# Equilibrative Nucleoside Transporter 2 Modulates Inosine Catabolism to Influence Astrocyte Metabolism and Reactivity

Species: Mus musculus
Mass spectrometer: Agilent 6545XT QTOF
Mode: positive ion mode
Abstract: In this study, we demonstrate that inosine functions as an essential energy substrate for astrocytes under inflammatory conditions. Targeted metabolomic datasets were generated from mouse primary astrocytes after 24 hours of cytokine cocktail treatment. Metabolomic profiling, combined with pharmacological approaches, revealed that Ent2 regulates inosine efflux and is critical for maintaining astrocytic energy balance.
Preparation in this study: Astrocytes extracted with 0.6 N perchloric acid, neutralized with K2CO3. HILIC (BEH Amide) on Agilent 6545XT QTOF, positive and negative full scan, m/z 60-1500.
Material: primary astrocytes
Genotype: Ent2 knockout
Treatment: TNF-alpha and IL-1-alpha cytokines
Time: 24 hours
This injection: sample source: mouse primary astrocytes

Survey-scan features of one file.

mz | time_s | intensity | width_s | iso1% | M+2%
55.054 | 615 | 4.3e2 | 5 | - | -
183.101 | 616 | 2.7e2 | 5 | - | -
427.377 | 616 | 2.7e2 | 3 | - | -
137.097 | 618 | 4.1e2 | 19 | - | -
195.122 | 619 | 3.6e2 | 12 | - | -
109.064 | 619 | 5.2e2 | 39 | - | -
111.080 | 620 | 5.7e2 | 38 | - | -
203.222 | 620 | 3.5e2 | 11 | - | -
154.086 | 620 | 4.0e2 | 10 | - | -
123.055 | 620 | 3.2e2 | 4 | - | -
55.054 | 621 | 4.4e2 | 18 | - | -
222.113 | 621 | 7.9e2 | 245 | - | -
121.040 | 623 | 3.1e2 | 8 | - | -
115.076 | 623 | 4.1e2 | 17 | - | -
138.066 | 625 | 4.1e2 | 32 | - | -
152.070 | 625 | 3.2e2 | 19 | - | -
430.160 | 625 | 3.1e2 | 6 | - | -
267.120 | 625 | 2.8e2 | 5 | - | -
337.142 | 625 | 2.4e2 | 5 | - | -
235.060 | 626 | 5.4e2 | 126 | - | -
153.138 | 626 | 2.9e2 | 3 | - | -
125.060 | 626 | 2.9e2 | 2 | - | -
123.055 | 626 | 2.6e2 | 4 | - | -
436.112 | 627 | 3.0e2 | 8 | - | -
195.138 | 629 | 3.0e2 | 21 | - | -
70.065 | 630 | 3.2e2 | 12 | - | -
125.071 | 630 | 2.9e2 | 4 | - | -
114.092 | 631 | 3.5e2 | 7 | - | -
194.117 | 631 | 9.1e2 | 246 | - | -
137.097 | 632 | 3.8e2 | 2 | - | -
124.076 | 633 | 5.0e2 | 45 | - | -
337.141 | 633 | 2.8e2 | 11 | - | -
182.081 | 633 | 3.5e2 | 39 | - | -
127.075 | 634 | 4.2e2 | 62 | - | -
128.070 | 634 | 3.6e2 | 14 | - | -
223.045 | 634 | 3.3e2 | 10 | - | -
202.106 | 634 | 2.7e2 | 6 | - | -
430.160 | 634 | 2.8e2 | 4 | - | -
79.054 | 635 | 5.3e2 | 7 | - | -
129.102 | 635 | 3.1e2 | 2 | - | -
153.138 | 635 | 3.0e2 | 14 | - | -
152.070 | 635 | 2.9e2 | 8 | - | -
121.040 | 637 | 2.9e2 | 14 | - | -
136.062 | 638 | 4.0e2 | 18 | - | -
203.222 | 638 | 3.2e2 | 21 | - | -
100.076 | 640 | 4.5e2 | 53 | - | -
125.071 | 640 | 4.3e2 | 9 | - | -
195.122 | 640 | 3.6e2 | 12 | - | -
79.054 | 640 | 3.3e2 | 2 | - | -
111.044 | 640 | 3.2e2 | 10 | - | -
438.099 | 640 | 2.8e2 | 5 | - | -
137.097 | 641 | 3.6e2 | 18 | - | -
115.076 | 641 | 3.2e2 | 11 | - | -
320.873 | 641 | 3.3e2 | 34 | - | -
116.071 | 642 | 4.1e2 | 26 | - | -
112.076 | 643 | 3.1e2 | 14 | - | -
123.117 | 643 | 2.9e2 | 7 | - | -
251.982 | 646 | 3.9e2 | 6 | - | -
427.377 | 647 | 2.5e2 | 10 | - | -
101.060 | 648 | 3.5e2 | 22 | - | -
55.054 | 649 | 3.3e2 | 7 | - | -
121.064 | 649 | 2.4e2 | 3 | - | -
359.123 | 649 | 6.3e2 | 180 | - | -
98.975 | 649 | 3.6e2 | 28 | - | -
108.044 | 650 | 3.4e2 | 24 | - | -
436.112 | 650 | 3.2e2 | 6 | - | -
119.087 | 651 | 4.0e2 | 8 | - | -
116.071 | 651 | 3.3e2 | 11 | - | -
154.085 | 651 | 3.1e2 | 7 | - | -
438.100 | 652 | 3.7e2 | 8 | - | -
112.076 | 652 | 3.3e2 | 9 | - | -
430.160 | 652 | 2.3e2 | 4 | - | -
391.284 | 653 | 2.9e2 | 14 | - | -
139.094 | 653 | 2.4e2 | 4 | - | -
138.951 | 653 | 3.7e2 | 18 | - | -
203.223 | 654 | 4.0e2 | 14 | - | -
128.070 | 656 | 4.1e2 | 30 | - | -
223.045 | 656 | 3.5e2 | 39 | - | -
111.044 | 656 | 3.0e2 | 4 | - | -
165.054 | 657 | 4.9e2 | 15 | - | -
170.117 | 658 | 2.9e2 | 5 | - | -
98.975 | 659 | 3.5e2 | 4 | - | -
136.062 | 660 | 3.1e2 | 12 | - | -
70.065 | 661 | 3.1e2 | 6 | - | -
101.060 | 662 | 3.3e2 | 10 | - | -
107.086 | 662 | 3.6e2 | 9 | - | -
124.076 | 663 | 3.7e2 | 2 | - | -
115.076 | 663 | 4.7e2 | 9 | - | -
127.075 | 664 | 3.8e2 | 27 | - | -
98.975 | 665 | 3.6e2 | 3 | - | -
109.064 | 665 | 4.3e2 | 4 | - | -
184.073 | 666 | 2.8e2 | 8 | - | -
139.095 | 666 | 2.4e2 | 3 | - | -
124.076 | 667 | 3.9e2 | 2 | - | -
183.102 | 667 | 3.7e2 | 5 | - | -
55.054 | 668 | 4.2e2 | 10 | - | -
320.873 | 668 | 2.9e2 | 7 | - | -
152.070 | 668 | 4.1e2 | 12 | - | -
195.122 | 669 | 3.0e2 | 3 | - | -
391.284 | 669 | 2.5e2 | 6 | - | -
138.951 | 670 | 3.2e2 | 21 | - | -
119.087 | 670 | 4.2e2 | 9 | - | -
136.062 | 670 | 2.8e2 | 9 | - | -
123.117 | 671 | 3.4e2 | 4 | - | -
116.071 | 671 | 3.3e2 | 4 | - | -
153.138 | 672 | 2.8e2 | 4 | - | -
111.044 | 673 | 3.0e2 | 3 | - | -
121.040 | 673 | 3.0e2 | 17 | - | -
123.056 | 674 | 3.1e2 | 6 | - | -
116.071 | 674 | 3.8e2 | 8 | - | -
98.975 | 675 | 2.8e2 | 7 | - | -
165.054 | 676 | 2.7e2 | 3 | - | -
203.222 | 676 | 3.3e2 | 12 | - | -
94.065 | 676 | 3.0e2 | 4 | - | -
101.060 | 677 | 4.4e2 | 28 | - | -
112.076 | 678 | 4.0e2 | 9 | - | -
77.038 | 680 | 5.4e2 | 191 | - | -
152.070 | 680 | 3.9e2 | 25 | - | -
169.133 | 680 | 2.8e2 | 4 | - | -
149.024 | 680 | 9.9e2 | 103 | - | -
104.071 | 681 | 1.3e3 | 278 | - | -
124.076 | 681 | 4.5e2 | 13 | - | -
111.080 | 682 | 6.0e2 | 32 | - | -
123.116 | 682 | 3.8e2 | 5 | - | -
382.876 | 682 | 3.1e2 | 13 | - | -
55.054 | 683 | 3.6e2 | 20 | - | -
425.362 | 684 | 7.1e2 | 30 | - | -
137.097 | 684 | 4.2e2 | 25 | - | -
169.133 | 684 | 2.9e2 | 2 | - | -
399.346 | 685 | 9.1e2 | 122 | - | -
112.076 | 685 | 3.5e2 | 9 | - | -
447.344 | 685 | 7.7e2 | 31 | - | -
85.065 | 686 | 3.0e2 | 9 | - | -
153.138 | 686 | 2.9e2 | 6 | - | -
413.265 | 686 | 5.0e2 | 156 | - | -
195.122 | 687 | 3.7e2 | 9 | - | -
166.086 | 687 | 3.0e2 | 9 | - | -
437.302 | 687 | 2.4e2 | 3 | - | -
619.181 | 687 | 4.1e2 | 71 | - | -
400.350 | 687 | 2.8e2 | 8 | - | -
419.087 | 687 | 2.5e2 | 4 | - | -
463.317 | 690 | 3.3e2 | 13 | - | -
237.194 | 690 | 2.7e2 | 7 | - | -
437.097 | 692 | 1.5e3 | 106 | - | -
427.377 | 692 | 7.4e2 | 25 | - | -
111.044 | 692 | 3.5e2 | 9 | - | -
142.122 | 693 | 3.1e2 | 15 | - | -
123.055 | 693 | 2.4e2 | 3 | - | -
114.092 | 693 | 2.7e2 | 3 | - | -
111.081 | 695 | 5.2e2 | 3 | - | -
438.100 | 695 | 4.2e2 | 72 | - | -
123.117 | 695 | 4.0e2 | 16 | - | -
195.138 | 695 | 4.1e2 | 24 | - | -
55.054 | 695 | 3.2e2 | 5 | - | -
193.121 | 695 | 2.8e2 | 5 | - | -
195.122 | 695 | 2.6e2 | 3 | - | -
359.123 | 696 | 3.6e2 | 18 | - | -
94.065 | 696 | 3.9e2 | 20 | - | -
680.478 | 696 | 2.9e2 | 3 | - | -
83.050 | 697 | 3.3e2 | 11 | - | -
123.055 | 699 | 3.7e2 | 3 | - | -
155.107 | 699 | 2.7e2 | 5 | - | -
157.170 | 700 | 3.2e2 | 3 | - | -
382.876 | 700 | 2.6e2 | 3 | - | -
100.076 | 702 | 4.0e2 | 52 | - | -
124.076 | 703 | 5.4e2 | 26 | - | -
105.954 | 703 | 2.9e2 | 3 | - | -
121.040 | 703 | 2.8e2 | 3 | - | -
169.133 | 704 | 3.1e2 | 3 | - | -
198.196 | 704 | 2.5e2 | 3 | - | -
170.118 | 704 | 2.9e2 | 8 | - | -
195.122 | 705 | 3.9e2 | 10 | - | -
663.451 | 705 | 3.5e2 | 12 | - | -
114.092 | 705 | 3.6e2 | 11 | - | -
181.124 | 705 | 3.1e2 | 4 | - | -
128.070 | 707 | 4.2e2 | 12 | - | -
112.076 | 707 | 3.8e2 | 15 | - | -
152.070 | 707 | 3.1e2 | 4 | - | -
127.075 | 709 | 5.1e2 | 166 | - | -
137.097 | 711 | 3.7e2 | 16 | - | -
157.170 | 712 | 3.2e2 | 12 | - | -
393.286 | 713 | 2.9e2 | 11 | - | -
124.086 | 713 | 2.9e2 | 7 | - | -
759.220 | 715 | 4.8e2 | 24 | - | -
320.873 | 715 | 4.6e2 | 87 | - | -
98.975 | 715 | 3.7e2 | 12 | - | -
95.060 | 715 | 3.2e2 | 6 | - | -
155.108 | 715 | 3.1e2 | 6 | - | -
304.899 | 716 | 8.1e2 | 127 | - | -
758.219 | 716 | 7.2e2 | 20 | - | -
124.077 | 717 | 4.8e2 | 8 | - | -
419.087 | 717 | 2.4e2 | 3 | - | -
105.954 | 718 | 3.8e2 | 14 | - | -
436.112 | 718 | 4.9e2 | 95 | - | -
152.070 | 718 | 3.1e2 | 14 | - | -
159.168 | 718 | 3.1e2 | 10 | - | -
55.054 | 719 | 4.2e2 | 28 | - | -
245.197 | 719 | 4.7e2 | 42 | - | -
760.218 | 719 | 4.3e2 | 17 | - | -
143.117 | 719 | 3.1e2 | 3 | - | -
